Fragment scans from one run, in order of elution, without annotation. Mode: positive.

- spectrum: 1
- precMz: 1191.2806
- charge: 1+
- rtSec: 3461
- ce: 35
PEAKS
519.0900;100
1027.0132;95
943.0931;26
779.2081;24
1009.0485;22
845.1100;21
1172.9084;15
596.8835;14
990.9526;9
743.0349;9
614.9843;8
863.1805;8
761.1752;8
561.1396;7
725.2603;7
433.4653;7
1147.5339;7
827.4102;5
479.0175;4

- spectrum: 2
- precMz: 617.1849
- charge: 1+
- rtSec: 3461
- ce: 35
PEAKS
599.4286;100
573.2845;36
598.5740;30
585.4005;20
581.2131;11
453.1567;11
595.4232;10
271.1703;9
563.0273;9
439.1429;8
529.9813;8
301.1569;7
434.1918;7
462.6997;7
404.3638;7
551.3754;6
315.3362;5
287.0717;5
557.2501;5
311.0161;5
452.4342;5
405.2809;5
433.1874;4
430.1180;4
572.5286;4
321.3069;4
420.1399;4

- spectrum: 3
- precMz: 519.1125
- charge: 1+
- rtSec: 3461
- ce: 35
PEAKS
271.0168;100
433.1447;22
475.1838;4

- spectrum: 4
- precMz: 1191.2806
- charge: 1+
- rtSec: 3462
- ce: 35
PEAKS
519.0404;100
1028.0878;71
1027.1517;50
943.9902;47
846.0676;42
780.1140;37
1009.9663;37
597.5238;21
520.0425;20
761.9689;14
725.1589;13
744.2922;12
845.1146;11
701.9368;11
1104.4498;11
831.3079;10
1106.8213;10
512.1852;9
956.1553;9
838.1635;8
1173.4786;7
452.9725;7
707.8897;6
1062.3262;6
622.2266;6
502.2466;6
491.0906;6
740.5401;5
368.2848;5

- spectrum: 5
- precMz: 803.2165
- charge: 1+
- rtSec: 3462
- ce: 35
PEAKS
517.0786;100
337.0990;43
287.1586;37
354.9494;33
301.0859;30
302.1545;18
486.9661;11
772.9866;8
325.1674;8
305.1207;7
469.0549;6
784.2980;5
303.1891;5

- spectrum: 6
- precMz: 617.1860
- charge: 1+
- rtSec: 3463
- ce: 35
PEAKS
599.3212;100
573.2748;33
581.2136;21
598.4726;19
569.3047;15
585.5407;12
453.1270;11
571.6212;8
555.6480;7
405.1640;7
587.3550;6
601.4254;6
533.9729;6
418.3098;5
550.9098;5
559.1396;5
589.2733;5
600.3656;5
434.0695;4
553.4510;4
395.1088;4
482.1943;4

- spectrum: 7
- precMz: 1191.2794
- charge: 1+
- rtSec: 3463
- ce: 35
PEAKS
1028.0410;100
519.1694;71
520.2899;39
1027.0920;36
780.2108;28
1174.2061;21
1132.6276;12
796.7758;12
597.0444;12
762.1118;10
1103.5432;10
942.9529;10
717.4381;9
943.6444;9
793.2329;7
433.0150;7
434.1049;6
779.0525;5
700.4703;5
828.2052;5
561.2297;4
1148.1864;4
480.0479;4
995.3018;4

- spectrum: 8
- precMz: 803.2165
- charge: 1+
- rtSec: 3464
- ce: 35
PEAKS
518.0184;100
517.0012;61
287.1214;37
338.1081;28
337.1348;26
355.3327;24
356.1857;20
288.1809;19
488.1122;18
325.1483;12
774.1180;11
785.7036;11
487.0156;10
301.2199;9
470.2642;8
305.3224;8
469.2755;7
326.0339;7
500.2180;6
307.1442;5
786.4374;5
304.2273;4
302.0900;4
261.7194;4

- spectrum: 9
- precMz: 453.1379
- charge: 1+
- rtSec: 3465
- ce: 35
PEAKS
146.9371;100
291.1092;70
435.3255;24
309.0842;21
351.1727;18
255.1214;8
271.1268;7
399.0560;5
365.3512;4
417.1057;4
231.0391;4
289.0166;4
393.3557;4

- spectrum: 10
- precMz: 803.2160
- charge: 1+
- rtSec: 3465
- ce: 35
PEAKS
518.0673;100
517.0875;45
287.2063;37
338.1386;36
337.0994;32
773.8985;26
356.1379;22
355.0519;20
786.2700;16
288.1129;16
325.1430;14
488.1354;12
487.2068;12
516.2610;10
470.1566;10
304.8604;8
301.0507;6
354.4059;6
519.0342;6
785.2937;6
694.8199;5
319.9393;5
289.9922;5
500.0922;5
674.1034;5
335.1717;5
452.1478;4
302.3033;4
482.2726;4

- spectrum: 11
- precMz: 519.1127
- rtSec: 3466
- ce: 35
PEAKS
271.0809;100
433.1027;22

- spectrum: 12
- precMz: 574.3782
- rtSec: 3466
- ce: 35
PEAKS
557.2449;100
556.5264;62
172.9956;44
190.8748;29
322.9839;28
176.9769;22
265.1535;12
410.9312;11
530.4576;11
396.9517;10
309.0753;10
234.2780;10
234.9654;10
304.7305;9
376.2493;9
253.1889;8
385.2742;8
455.0590;7
243.9483;7
437.1234;6
468.8095;6
510.8244;6
481.4045;6
539.1072;6
355.3438;6
221.2219;6
291.0218;5
426.2565;5
219.1160;5
429.3073;5
442.2686;5
412.3944;5
472.6796;4
367.0195;4
399.3425;4

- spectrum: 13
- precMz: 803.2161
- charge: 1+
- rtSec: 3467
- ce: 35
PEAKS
518.0672;100
517.0444;57
287.2089;44
338.2169;36
337.1740;31
356.2186;28
288.1354;23
786.2768;21
488.0742;21
355.0887;20
773.7355;9
470.0104;8
302.2930;7
305.2260;7
301.2814;7
487.0343;6
640.6085;6
771.6856;6
409.2646;6
498.9698;6
785.2809;5
433.1574;5
290.2527;5
326.1686;5
277.1651;4
518.8748;4

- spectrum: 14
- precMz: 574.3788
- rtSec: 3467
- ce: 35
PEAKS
557.1505;100
173.1380;19
309.0943;13
265.1160;12
221.1438;11
366.8569;10
234.9927;10
556.0501;9
216.9831;8
491.9844;8
410.9809;7
278.9768;6
428.9370;6
349.0851;5
539.0450;4
507.4684;4
177.1852;4

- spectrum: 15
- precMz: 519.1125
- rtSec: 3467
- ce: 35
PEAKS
271.0446;100
433.1052;24

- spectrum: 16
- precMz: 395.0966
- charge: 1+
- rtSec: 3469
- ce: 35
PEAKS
146.9437;100
291.0991;12
377.1907;11
230.9921;5
165.0313;4

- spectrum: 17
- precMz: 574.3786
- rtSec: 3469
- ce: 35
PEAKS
557.0501;100
556.1657;32
172.9898;23
177.0273;19
366.9152;19
190.9744;19
323.0535;19
265.1108;17
278.7479;16
308.9332;10
348.8202;9
340.9990;9
369.1253;7
221.1505;7
305.0878;7
514.0574;7
223.0977;6
385.0834;6
411.3101;6
234.2637;6
429.2603;5
449.0650;5
412.2234;5
545.8910;5
260.9023;5
538.2797;5
353.0760;4
234.9022;4
219.1860;4
436.9401;4

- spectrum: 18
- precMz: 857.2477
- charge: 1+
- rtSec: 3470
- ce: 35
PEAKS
839.1465;100
271.0576;86
519.1383;51
591.1845;21
821.1473;15
573.1693;9
813.2357;8
433.0740;7
609.1971;6
321.1141;6
803.2023;6
501.1071;5

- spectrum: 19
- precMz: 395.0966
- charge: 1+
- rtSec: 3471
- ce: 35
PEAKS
146.9447;100
377.0993;15
291.0976;12
231.0310;4
118.9939;4

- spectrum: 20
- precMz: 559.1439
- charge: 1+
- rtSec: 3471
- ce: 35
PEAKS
540.8869;100
478.4051;35
395.1489;20
541.8270;14
528.3132;12
399.1814;11
459.1393;10
508.3103;10
424.3276;9
354.2330;9
375.3740;9
523.0660;9
455.1818;9
379.1629;9
442.3732;8
515.0096;8
267.9580;7
513.0084;7
519.1276;7
297.0964;7
484.1714;6
444.8935;6
517.6110;6
360.2115;6
499.3763;6
525.4343;5
493.9289;5
526.0822;5
429.0953;5
461.9623;5
455.8865;5
273.2195;5
509.3519;5
421.3984;5
247.9995;4
359.1454;4

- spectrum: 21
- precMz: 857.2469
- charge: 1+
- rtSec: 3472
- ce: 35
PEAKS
839.0822;100
271.0830;97
519.0630;52
591.2643;19
821.2767;15
573.2059;8
813.2497;8
313.1413;7
609.3137;7
501.1896;5
433.1318;5
367.0890;4

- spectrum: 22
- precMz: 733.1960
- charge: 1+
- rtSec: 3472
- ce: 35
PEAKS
271.1040;100
519.1096;40
647.2170;7
432.9493;4

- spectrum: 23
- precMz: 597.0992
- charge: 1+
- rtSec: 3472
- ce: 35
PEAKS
433.0529;100
553.2014;70
389.0306;18
578.5334;18
579.4064;8
554.1710;7
462.3444;6
511.0575;6
515.6985;5
431.8438;4
435.2380;4
283.3560;4

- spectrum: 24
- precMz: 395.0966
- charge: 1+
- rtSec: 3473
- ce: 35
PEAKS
146.9431;100
377.0919;13
291.0988;13
231.0243;5
165.0240;5
119.0242;4

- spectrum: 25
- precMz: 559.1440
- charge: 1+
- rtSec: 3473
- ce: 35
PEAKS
478.0599;100
541.1583;92
540.3223;32
393.3981;29
469.2762;25
353.2393;25
419.1897;20
394.9070;20
455.2915;18
442.0266;18
501.0309;18
460.3220;17
497.2805;15
413.1914;15
536.9864;15
430.7073;15
350.1157;15
485.3875;15
529.8068;14
466.9785;14
426.4124;14
295.2802;14
500.2973;13
417.3411;12
265.1329;12
361.2711;11
526.7748;10
296.1423;10
513.4464;9
515.8726;9
452.3824;9
339.3008;9
186.1868;8
359.8530;8
542.3334;8
394.0807;8

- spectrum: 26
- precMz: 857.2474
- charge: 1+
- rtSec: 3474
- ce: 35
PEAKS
839.0399;100
271.0631;92
519.0494;59
591.1393;21
821.1229;13
573.2469;10
812.9927;7
803.1339;7
771.0394;6
313.2277;5
609.1846;5
551.1482;5
433.2084;5
501.0912;4

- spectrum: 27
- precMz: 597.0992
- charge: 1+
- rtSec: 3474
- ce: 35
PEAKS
433.0458;100
553.1563;75
388.9371;16
579.2467;13
578.2483;11
511.0126;11
450.7852;6
403.4830;4
301.2061;4

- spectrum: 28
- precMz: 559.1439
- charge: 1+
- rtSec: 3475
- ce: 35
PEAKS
541.3257;100
478.1851;43
395.1301;43
540.1218;33
269.3137;30
477.3317;25
354.4152;23
482.9107;21
513.1175;21
376.7299;19
542.0369;18
531.6104;18
379.1100;16
434.4951;14
528.2507;12
243.2228;12
472.7830;12
467.2789;11
498.4136;11
550.3818;10
529.5016;10
352.1324;10
527.1650;9
373.1286;9
183.0715;8
549.5269;8
352.9892;8
480.3020;8
326.8693;8
281.1304;8
412.3737;8
271.1138;7
283.2064;7
443.1745;7
419.1175;7
414.8458;7

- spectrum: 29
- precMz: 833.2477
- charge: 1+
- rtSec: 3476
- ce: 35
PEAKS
519.0834;100
271.0472;78
585.3408;8
433.2093;7

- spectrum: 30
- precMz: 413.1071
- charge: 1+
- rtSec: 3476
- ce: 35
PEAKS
395.3400;100
160.9267;22
377.4331;19
323.3713;18
371.3806;14
386.2855;13
370.0999;9
147.1377;9
366.4239;9
345.6542;8
327.2983;8
378.2016;7
271.1714;7
331.1833;7
208.9609;7
239.0301;6
190.9316;6
391.2493;6
278.9776;6
307.2192;5
396.2508;5
341.0179;5
296.8830;4
315.0681;4
353.3081;4

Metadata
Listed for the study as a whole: Petroselinum crispum, blank sample
Acquired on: LTQ-FT (Thermo Fisher Scientific)
Sample: tissue: shoot; organism: Petroselinum crispum; cultivar: Paramount; treatment: greenhouse grown
Study: LC-MS analysis of parsley
Repository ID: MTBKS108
